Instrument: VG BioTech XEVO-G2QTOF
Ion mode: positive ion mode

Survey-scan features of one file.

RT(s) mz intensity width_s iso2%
735 353.202 2.4e2 8 -
735 142.097 1.5e2 18 -
735 367.188 4.1e2 21 -
735 391.279 2.0e2 5 -
735 383.183 1.2e2 5 -
735 337.223 1.2e2 11 -
735 837.565 1.2e2 4 -
735 350.181 1.1e2 17 -
736 217.086 1.4e2 5 -
736 189.962 1.3e2 10 -
737 171.147 3.9e2 12 -
737 242.287 2.1e2 9 -
737 317.136 1.6e2 5 -
737 369.202 1.4e2 9 -
737 102.092 1.4e2 10 -
737 150.935 1.4e2 8 -
737 399.196 1.8e2 10 -
738 337.213 2.5e2 7 -
738 413.177 2.1e2 6 -
738 385.130 1.4e2 4 -
738 353.208 2.8e2 13 -
738 252.221 1.2e2 4 -
740 89.507 3.4e2 16 -
740 429.237 1.8e2 5 -
740 251.190 1.3e2 6 -
740 873.190 1.1e2 6 -
741 275.127 2.0e2 5 -
741 103.129 1.3e2 16 -
741 184.984 3.2e2 18 -
741 254.158 2.7e2 16 -
741 124.090 2.0e2 4 -
741 336.053 1.6e2 9 -
741 129.065 1.5e2 13 -
741 321.126 1.2e2 14 -
742 136.022 1.6e2 31 -
743 136.020 1.7e2 10 -
743 109.022 1.5e2 16 -
743 102.075 1.5e2 8 -
743 240.161 2.4e2 7 -
744 365.164 2.9e2 3 -
